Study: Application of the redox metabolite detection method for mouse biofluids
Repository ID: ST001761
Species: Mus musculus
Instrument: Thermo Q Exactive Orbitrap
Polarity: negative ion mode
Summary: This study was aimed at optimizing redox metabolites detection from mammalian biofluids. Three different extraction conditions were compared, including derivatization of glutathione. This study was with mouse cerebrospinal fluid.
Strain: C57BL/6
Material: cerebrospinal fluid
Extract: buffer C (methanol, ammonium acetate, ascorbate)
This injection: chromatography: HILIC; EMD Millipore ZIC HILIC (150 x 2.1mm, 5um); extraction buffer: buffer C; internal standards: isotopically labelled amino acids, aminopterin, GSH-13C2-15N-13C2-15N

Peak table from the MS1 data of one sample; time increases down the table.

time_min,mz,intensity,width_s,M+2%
8.07,351.055,4.4e4,11,-
8.07,93.019,3.3e4,8,-
8.07,159.067,3.0e4,8,-
8.07,134.988,2.8e4,14,-
8.07,262.062,2.6e4,12,-
8.07,132.030,2.6e4,12,-
8.07,479.063,2.4e4,12,-
8.07,239.140,2.2e4,6,-
8.07,222.999,2.1e4,5,-
8.07,381.032,2.0e4,5,-
8.07,233.191,1.9e4,6,-
8.07,269.212,1.8e4,8,-
8.07,307.030,1.8e4,5,-
8.07,294.993,1.7e4,5,-
8.09,343.052,8.9e4,12,-
8.09,323.079,2.7e4,5,-
8.10,271.067,5.4e4,8,-
8.10,226.939,5.4e4,13,-
8.10,238.007,5.1e4,3,-
8.10,330.021,5.0e4,12,-
8.10,379.003,4.9e4,11,-
8.10,100.012,3.5e4,17,-
8.10,316.037,3.3e4,12,-
8.10,239.202,2.7e4,5,-
8.10,358.016,2.6e4,5,-
8.10,155.072,2.3e4,9,-
8.10,334.058,2.2e4,6,-
8.10,246.020,2.1e4,8,-
8.10,280.207,1.8e4,6,-
8.12,239.004,1.3e5,12,-
8.12,210.983,1.2e5,27,-
8.12,323.043,7.9e4,14,-
8.12,228.009,7.8e4,20,-
8.12,317.032,5.7e4,9,-
8.12,157.012,5.3e4,26,-
8.12,158.994,5.0e4,12,-
8.12,109.041,4.4e4,48,-
8.12,340.204,3.2e4,4,-
8.12,108.937,2.4e4,8,-
8.12,152.884,2.2e4,6,-
8.12,367.050,2.1e4,8,-
8.12,305.015,1.9e4,14,-
8.12,244.930,1.8e4,5,-
8.14,250.947,3.5e4,11,-
8.15,289.037,1.6e5,12,-
8.15,94.925,1.3e5,18,-
8.15,293.049,1.3e5,11,-
8.15,182.988,1.3e5,15,-
8.15,194.986,1.1e5,15,-
8.15,216.993,9.5e4,17,-
8.15,244.023,7.4e4,9,-
8.15,287.039,7.3e4,11,-
8.15,315.057,7.3e4,11,-
8.15,288.041,7.1e4,6,-
8.15,157.037,6.7e4,14,-
8.15,292.039,6.1e4,17,-
8.15,200.020,5.3e4,15,-
8.15,371.047,4.1e4,9,-
8.15,186.978,3.9e4,11,-
8.15,350.054,3.9e4,3,-
8.15,391.033,3.3e4,14,-
8.15,162.839,3.2e4,6,-
8.15,136.863,2.9e4,11,-
8.15,187.061,2.7e4,6,-
8.15,351.038,2.6e4,12,-
8.15,277.056,2.5e4,15,-
8.15,379.033,2.4e4,6,-
8.15,305.032,2.1e4,9,-
8.15,464.956,2.1e4,6,-
8.15,337.018,2.0e4,8,-
8.15,352.057,2.0e4,6,-
8.15,352.069,1.9e4,12,-
8.15,253.144,1.9e4,6,-
8.15,262.153,1.9e4,3,-
8.15,381.032,1.8e4,3,-
8.17,135.025,1.6e5,9,-
8.17,156.967,3.8e4,21,-
8.17,241.145,3.4e4,6,-
8.17,245.043,3.3e4,12,-
8.17,161.026,2.7e4,11,-
8.17,314.026,2.6e4,9,-
8.17,252.944,2.1e4,9,-
8.17,259.046,1.8e4,5,-
8.20,96.977,1.0e5,11,-
8.20,331.029,8.9e4,21,-
8.20,127.004,6.0e4,35,-
8.20,380.065,4.0e4,6,-
8.20,214.013,3.7e4,11,-
8.20,154.087,3.6e4,45,-
8.20,345.027,3.2e4,9,-
8.20,302.026,2.3e4,11,-
8.20,283.256,2.1e4,5,-
8.20,239.140,1.8e4,5,-
8.22,204.970,6.1e4,15,-
8.22,297.023,6.1e4,20,-
8.22,144.968,4.3e4,12,-
8.22,74.962,3.7e4,27,-
8.22,88.012,2.5e4,6,-
8.22,144.999,2.5e4,8,-
8.22,123.056,2.0e4,14,-
